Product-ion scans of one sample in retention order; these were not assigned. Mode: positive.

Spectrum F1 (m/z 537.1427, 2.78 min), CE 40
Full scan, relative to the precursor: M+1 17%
96.1336 95
176.0968 82
215.7953 964
271.0822 97
281.2963 132
282.2790 669
300.9489 183
300.9846 132
334.8170 104
347.0956 151
537.1430 999

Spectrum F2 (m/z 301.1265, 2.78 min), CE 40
55.9351 147
61.9448 74
181.0510 92
214.9872 138
215.1186 999
258.0523 140
273.0276 113

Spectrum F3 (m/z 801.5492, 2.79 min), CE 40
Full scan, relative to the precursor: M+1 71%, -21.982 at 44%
186.9708 491
251.9046 504
300.9231 914
300.9796 999
672.5249 506
710.7422 487
801.5515 849

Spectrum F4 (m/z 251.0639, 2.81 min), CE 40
55.9351 76
72.9378 56
84.9601 39
88.0759 50
90.9478 36
92.0472 40
117.0549 42
135.0164 67
136.0618 999
162.0773 77
162.9541 41
167.0862 38
190.8743 36
192.0667 36
206.9813 33
208.8843 100
222.9762 43
223.0755 30
226.8945 37
236.8789 53
237.9085 55
251.0641 93

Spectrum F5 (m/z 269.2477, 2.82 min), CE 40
110.0716 65
136.0616 999
137.0663 784

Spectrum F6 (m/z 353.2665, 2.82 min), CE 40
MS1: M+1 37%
208.8858 418
226.8930 397
272.0643 519
300.9479 448
353.2664 999

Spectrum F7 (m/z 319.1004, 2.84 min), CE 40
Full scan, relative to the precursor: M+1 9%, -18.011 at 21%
72.9376 50
86.0969 51
90.9478 35
102.1290 23
144.0316 26
157.0465 77
160.0265 27
203.0490 23
208.8837 75
218.8679 75
219.0646 28
221.0205 134
273.0910 33
275.1252 70
300.9442 31
300.9790 52
319.0990 999

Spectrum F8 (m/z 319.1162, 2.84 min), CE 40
55.9350 342
72.9375 278
86.0967 390
142.0156 202
157.0467 455
191.0480 200
193.0038 194
208.8822 236
218.8685 332
219.0623 190
221.0198 999
273.0908 245
275.1244 249
300.9703 275
306.6772 227

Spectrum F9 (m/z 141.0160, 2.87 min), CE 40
52.8273 271
54.5880 270
55.9034 264
62.3456 330
63.5984 310
77.7847 291
100.8154 316
116.9662 999
125.7390 287
130.9818 792
135.7645 314

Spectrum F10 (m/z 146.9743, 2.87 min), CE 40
79.9945 53
91.0547 246
119.0494 999

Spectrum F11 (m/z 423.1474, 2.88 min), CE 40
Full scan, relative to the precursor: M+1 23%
141.0999 22
158.9742 25
261.0956 25
300.9806 55
423.1471 999

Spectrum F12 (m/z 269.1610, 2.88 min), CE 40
110.0716 86
136.0618 999
137.0665 799

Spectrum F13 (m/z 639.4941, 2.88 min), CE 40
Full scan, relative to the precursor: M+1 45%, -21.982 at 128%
57.6563 120
62.3762 142
67.1656 112
99.0653 140
108.8280 125
216.6015 999
300.9555 338
639.4949 648

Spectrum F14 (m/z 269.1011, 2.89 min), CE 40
110.0716 77
136.0617 999
137.0664 771
217.2476 29

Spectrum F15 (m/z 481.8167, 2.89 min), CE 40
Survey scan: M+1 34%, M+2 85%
140.0682 395
216.1197 343
216.1456 999
230.0436 127
300.9655 372
364.7992 178
422.8058 225
467.7923 152
481.8178 475

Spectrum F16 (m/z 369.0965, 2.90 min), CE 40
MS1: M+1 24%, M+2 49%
214.8981 227
214.9298 563
214.9704 779
215.0093 178
221.0198 542
262.0470 218
270.9977 307
300.9633 331
316.8983 208
369.0938 999

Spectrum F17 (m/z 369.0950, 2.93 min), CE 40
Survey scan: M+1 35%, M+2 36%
107.0322 76
133.0046 105
140.1559 74
181.9424 79
182.9962 157
184.0039 87
184.0465 84
187.0133 86
191.9956 131
193.0041 126
197.8106 84
210.0059 85
215.1570 999
221.0206 362
224.9938 120
245.7372 85
262.0466 153
271.0009 233
300.9758 286
325.1054 106
369.0913 652

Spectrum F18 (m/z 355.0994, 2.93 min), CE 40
54.9682 196
73.0471 274
82.9057 210
91.0576 205
149.9169 217
166.8221 220
215.1275 739
215.1660 685
300.9618 366
355.1041 999

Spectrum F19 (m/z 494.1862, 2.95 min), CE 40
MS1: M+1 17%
69.0343 101
106.0655 144
108.0812 654
124.0752 114
134.0599 171
136.0762 159
152.0711 753
170.0816 307
300.9431 119
300.9760 196
314.1242 239
332.1326 430
494.1850 999

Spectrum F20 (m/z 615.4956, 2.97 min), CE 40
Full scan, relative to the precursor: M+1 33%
59.0255 117
293.0658 121
300.9673 282
303.8380 113
401.7094 121
401.7823 111
471.9936 121
541.6439 112
615.4954 999

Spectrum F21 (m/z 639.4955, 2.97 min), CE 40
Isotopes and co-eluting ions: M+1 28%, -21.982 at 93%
102.8644 122
273.2441 120
300.9539 255
639.4941 999

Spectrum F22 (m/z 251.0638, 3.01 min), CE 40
72.9378 34
84.9599 33
88.0759 33
92.0472 29
117.0545 36
135.0161 71
136.0618 999
162.0776 64
162.9537 63
178.0776 23
190.8734 27
192.0639 56
206.9812 36
208.8843 65
208.9594 31
216.0482 134
220.8823 22
222.9740 45
223.0760 34
236.8790 40
237.9089 36
240.9853 27

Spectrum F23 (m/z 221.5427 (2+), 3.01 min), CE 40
55.9350 25
58.0658 999
59.0689 28
72.9375 27
74.0607 42
90.9480 40
102.9476 25
104.1072 174
105.9346 36
111.0800 25
130.0651 112
132.0443 70
148.0756 71
149.9611 31
157.0757 43
158.0600 187
160.0756 70
161.9612 33
175.0866 325
175.1483 26
175.9766 36
176.0906 35

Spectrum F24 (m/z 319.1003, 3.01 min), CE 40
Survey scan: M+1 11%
86.0962 83
130.9994 29
131.9941 38
142.0157 50
144.0307 39
146.9819 29
157.0467 58
158.0108 32
160.0263 50
164.9559 34
175.0131 30
188.0208 45
192.9869 52
205.0467 35
217.0476 28
218.8688 34
219.0617 67
221.0195 349
223.0570 45
275.1273 113
300.9733 58
319.0989 999

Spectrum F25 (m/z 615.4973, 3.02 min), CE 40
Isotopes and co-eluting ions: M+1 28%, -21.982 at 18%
192.8793 132
300.9677 254
473.5676 126
615.4938 999

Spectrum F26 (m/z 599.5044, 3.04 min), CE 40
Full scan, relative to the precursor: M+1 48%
59.9058 350
67.0552 342
81.0706 534
300.9746 764
329.6949 325
385.4306 383
577.9193 376
599.5054 999

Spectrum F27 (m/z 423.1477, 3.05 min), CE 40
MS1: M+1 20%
261.0948 23
274.8902 21
288.8147 22
300.9511 25
423.1468 999

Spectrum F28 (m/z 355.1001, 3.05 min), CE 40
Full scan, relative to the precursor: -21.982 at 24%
91.0580 230
93.1045 185
212.8953 195
217.1530 607
217.1796 999
285.0110 221
300.9591 434
326.8833 207
355.1040 865

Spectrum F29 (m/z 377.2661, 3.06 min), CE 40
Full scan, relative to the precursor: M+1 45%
132.1677 105
207.9305 107
208.8850 139
215.9175 999
300.9792 165
321.1804 129
377.2662 675

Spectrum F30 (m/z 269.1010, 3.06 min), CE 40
110.0715 60
136.0617 999
137.0663 836

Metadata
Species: Triticum aestivum
Mass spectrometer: Thermo Q Exactive HF-X Orbitrap
Method: positive polarity, C18
Extract: 80% methanol
Material: grain
Strain: Zhoumai 22
Sample: cultivar: ZM22; sample source: wheat grains
Title: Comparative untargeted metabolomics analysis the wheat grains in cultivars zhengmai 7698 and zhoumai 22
